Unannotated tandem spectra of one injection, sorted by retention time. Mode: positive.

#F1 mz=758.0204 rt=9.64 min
117.0884 36
160.0219 23
175.1332 33
184.0736 100
184.1175 24
186.1228 47
244.1589 20
295.8575 20
305.8739 21
755.3898 25
755.4263 25
755.5020 23
755.5458 42
758.0135 74

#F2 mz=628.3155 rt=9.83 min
87.0431 5
132.0457 4
157.1206 5
206.8746 5
356.0711 5
406.0409 5
431.3635 5
497.2813 100
498.2795 26
498.3557 5
499.2891 11
500.2800 5
568.3652 6
628.3123 13

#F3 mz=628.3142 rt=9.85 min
87.0477 14
197.1122 13
209.1051 13
238.1147 13
260.1691 14
323.2397 11
355.1228 14
441.2213 16
460.9708 11
493.8817 11
497.2782 100
498.2812 65
625.5845 12
626.3071 12

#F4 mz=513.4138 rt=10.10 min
80.9454 12
242.8440 12
246.8129 12
256.2614 31
261.1728 14
283.2668 46
289.7892 15
310.6945 12
334.8002 15
343.8153 12
457.6825 12
469.3135 14
511.4016 16
513.4126 100

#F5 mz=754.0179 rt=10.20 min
72.9237 26
78.0703 25
87.0462 26
176.1381 38
200.1189 100
203.1255 28
235.1670 23
258.1593 31
259.9180 26
261.1711 72
319.2069 41
374.7510 24
463.3431 23
669.9144 26

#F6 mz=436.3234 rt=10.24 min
124.1121 9
182.9760 8
185.0983 10
187.1323 6
195.9912 10
214.9971 6
321.1174 6
326.1707 8
364.2310 7
371.1581 8
380.2399 8
381.2756 7
434.3820 8
436.3192 100

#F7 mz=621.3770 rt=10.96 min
123.0069 15
162.0526 14
263.1962 21
285.1073 16
313.1795 74
314.1806 33
347.2142 15
529.0697 15
553.3694 15
553.4031 17
554.3924 18
573.3608 15
574.3715 14
619.3628 100

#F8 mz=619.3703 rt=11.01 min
69.1028 15
90.9759 18
151.1412 15
158.9655 23
174.0549 18
176.0638 41
197.0501 16
284.8125 16
313.1860 24
385.1864 19
449.0310 15
573.3575 22
617.5804 25
619.3688 100

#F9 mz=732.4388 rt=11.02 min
82.9444 14
146.0884 16
215.1622 25
279.2338 13
393.9512 13
526.2705 30
526.3529 14
527.2896 16
530.0307 13
668.9626 14
676.3779 25
687.4385 13
730.5092 14
732.4404 100

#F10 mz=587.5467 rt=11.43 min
90.9768 15
200.9561 8
216.9231 12
226.9530 18
271.2396 8
284.8121 15
314.9589 9
326.1771 8
333.2048 8
334.2325 8
383.9889 9
394.7682 8
566.0834 7
587.5468 100

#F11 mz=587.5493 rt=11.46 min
90.9777 7
135.0048 8
159.9997 8
176.0706 8
177.0683 8
184.8861 12
228.9203 8
298.2154 9
371.2541 7
500.4565 9
539.5387 7
544.3563 7
584.4265 7
587.5478 100

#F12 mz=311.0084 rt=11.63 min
146.0593 35
160.0796 43
174.0544 100
175.0343 69
175.0614 86
176.0375 40
176.0668 48
177.0465 50
188.0711 33
197.0440 36
202.0876 32
211.0036 39
230.1122 36
309.1519 40

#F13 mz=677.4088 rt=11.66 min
87.0476 39
95.0843 40
95.8740 56
134.9972 43
162.0625 39
164.1010 37
168.0152 39
241.1022 37
339.2148 36
495.2582 65
528.9591 41
673.5837 38
675.4479 89
677.4044 100

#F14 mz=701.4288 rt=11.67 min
90.9767 13
176.0692 24
202.9023 16
226.9610 13
242.0448 12
248.8998 12
362.9270 20
366.0619 13
439.1561 12
559.3725 16
698.7999 15
698.9640 15
699.4421 17
701.4258 100

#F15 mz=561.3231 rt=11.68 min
112.9767 13
135.0043 15
160.0318 12
174.9447 12
218.9193 14
288.1968 12
310.3040 11
327.3320 17
350.9988 13
351.0659 14
558.4279 11
559.3773 85
559.5184 100
561.3243 90

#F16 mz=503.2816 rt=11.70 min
162.0475 18
162.9956 14
184.8897 14
288.2003 13
399.2308 20
411.2830 19
437.1913 13
438.1945 13
443.0056 13
457.2772 23
458.2815 16
501.3705 21
501.4003 14
503.2811 100

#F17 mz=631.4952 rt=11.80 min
158.9669 15
213.1599 16
253.9520 16
416.3672 16
418.2529 22
474.3111 100
475.3133 30
530.3749 73
531.3793 40
586.4344 62
587.3443 15
587.4384 41
628.7452 14
629.0829 15

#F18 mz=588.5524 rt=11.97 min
130.0843 14
139.0865 15
154.1079 15
162.0504 16
216.9265 43
222.9681 15
226.9555 19
284.9111 17
302.0101 19
376.6664 16
384.0559 15
474.3104 21
530.3821 17
588.5533 100

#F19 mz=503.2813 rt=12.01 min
90.9730 12
95.0100 12
107.9791 12
142.8959 12
192.0396 13
219.1226 13
300.2331 14
300.9810 15
311.1217 14
426.2469 16
437.2298 12
457.2792 25
501.3535 17
503.2808 100

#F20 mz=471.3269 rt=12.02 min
87.9795 9
90.9749 11
135.0114 8
148.1184 8
174.0546 8
176.0688 8
181.8694 12
183.1585 9
248.9785 10
259.2036 10
268.8288 8
468.3370 9
469.3688 12
471.3247 100

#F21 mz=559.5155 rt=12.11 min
135.0019 30
145.0951 14
176.0823 15
190.1240 17
202.1553 14
203.0353 18
216.9220 44
230.0126 15
242.2055 18
321.0094 14
326.7083 15
407.2311 16
515.3177 25
559.5186 100

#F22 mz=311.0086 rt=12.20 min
80.9486 78
82.9461 76
107.9685 80
109.0660 77
146.0580 68
172.9753 62
174.0148 74
176.0645 100
186.0507 70
188.0749 78
196.9907 74
200.0712 62
209.1219 75
268.2059 83

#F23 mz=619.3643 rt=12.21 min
95.1163 11
133.0823 14
174.0699 13
216.9234 12
242.2888 13
304.8622 11
383.3649 16
417.1467 12
419.9488 14
571.3251 12
594.9177 15
617.3616 21
617.4039 13
619.3655 100

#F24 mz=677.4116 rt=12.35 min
96.9227 18
117.0920 15
132.9868 16
160.9694 16
175.0374 25
184.0426 15
280.8914 16
304.0003 15
455.3855 17
607.3907 21
652.9783 18
675.4374 16
675.5377 22
677.4086 100

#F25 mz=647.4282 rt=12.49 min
117.0895 18
175.1369 18
200.1201 18
226.9538 48
229.1468 24
257.0988 19
305.2137 24
313.1975 18
496.3458 21
516.3129 18
591.3911 19
591.4213 31
611.8881 21
647.4305 100

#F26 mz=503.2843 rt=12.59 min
158.9630 27
161.0247 19
172.9579 20
184.8848 29
184.9862 20
200.0671 20
233.0231 20
347.2114 21
378.3893 20
391.1595 19
457.2769 44
458.2720 21
501.3741 20
503.2845 100

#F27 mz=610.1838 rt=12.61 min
135.0059 20
147.0678 28
149.0450 30
221.0818 27
239.0947 40
266.9984 20
281.0506 29
285.0107 33
299.0607 45
301.0527 22
355.0683 100
356.0703 40
357.0688 26
418.9961 19

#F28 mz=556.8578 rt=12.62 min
99.0772 58
158.9625 57
162.0476 100
175.9560 57
216.9203 84
226.9181 57
226.9529 88
236.1342 58
298.0292 56
327.1688 63
327.2048 60
351.0402 70
509.4787 75
519.0265 64

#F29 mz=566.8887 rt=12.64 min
153.9077 15
158.9631 21
176.0665 24
226.9534 100
292.0739 16
294.9381 19
310.3209 21
310.3855 16
327.3326 19
337.0292 17
362.9225 21
453.8662 15
564.6035 17
565.2414 17

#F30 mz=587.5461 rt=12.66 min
57.9992 13
148.9346 13
157.1179 15
158.9697 13
216.9196 19
218.9176 19
226.9551 13
284.8117 16
315.0854 13
317.0009 12
324.8926 11
430.3521 14
459.3476 12
587.5475 100

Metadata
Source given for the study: Homo sapiens
Mass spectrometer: maXis
Study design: Clinical bacterial isolates from cystic fibrosis patients were grown on Todd Hewitt agar and profiled by LC-MS. Runs include isolates of several species plus blanks and mixed controls.
Preparation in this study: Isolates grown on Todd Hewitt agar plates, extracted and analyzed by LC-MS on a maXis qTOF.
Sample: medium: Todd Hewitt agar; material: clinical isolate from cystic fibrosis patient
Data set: CF Strains Todd Hewitt Agar
